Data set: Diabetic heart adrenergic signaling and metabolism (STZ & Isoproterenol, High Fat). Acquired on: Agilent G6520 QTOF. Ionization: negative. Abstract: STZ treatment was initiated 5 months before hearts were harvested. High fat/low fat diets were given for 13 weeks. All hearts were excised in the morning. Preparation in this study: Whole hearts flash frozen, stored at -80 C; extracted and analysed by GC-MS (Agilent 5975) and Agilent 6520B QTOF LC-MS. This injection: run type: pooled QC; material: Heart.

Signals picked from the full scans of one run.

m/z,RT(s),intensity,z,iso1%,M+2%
196.895,1594,1.6e3,-,-,-
332.845,1594,9.1e2,-,-,-
268.889,1595,9.8e2,-,-,-
503.258,1595,8.9e2,-,-,-
280.225,1596,9.4e2,-,-,-
210.921,1597,2.7e3,-,-,-
432.247,1597,1.7e3,-,-,-
581.339,1597,9.4e2,-,-,-
233.914,1599,4.1e3,-,-,-
489.264,1599,1.3e3,-,-,-
529.271,1599,9.8e2,-,-,-
470.236,1599,8.5e2,-,-,-
258.979,1600,1.6e3,-,-,-
501.246,1600,1.1e3,-,-,-
663.339,1600,9.2e2,-,-,-
699.356,1601,1.8e3,-,-,-
689.335,1601,9.9e2,-,-,-
289.896,1601,9.2e2,-,-,-
709.331,1601,9.1e2,-,-,-
288.898,1602,3.9e3,-,-,-
461.260,1602,1.9e3,-,-,-
416.253,1602,1.5e3,-,-,-
366.873,1602,1.2e3,-,-,-
635.334,1602,1.1e3,-,-,-
637.327,1602,9.7e2,-,-,-
605.309,1602,8.9e2,-,-,-
655.325,1602,8.5e2,-,-,-
607.361,1603,1.6e3,-,-,-
473.266,1603,1.2e3,-,-,-
661.345,1603,1.1e3,-,-,-
609.330,1603,9.9e2,-,-,-
487.266,1604,2.0e3,-,-,-
601.304,1604,1.7e3,-,-,-
617.327,1604,1.4e3,-,-,-
673.342,1604,1.2e3,1,63,-
591.311,1604,1.2e3,-,-,-
729.342,1604,8.9e2,1,56,-
287.899,1605,1.7e3,-,-,-
447.258,1605,1.6e3,1,47,-
503.263,1605,1.1e3,-,-,-
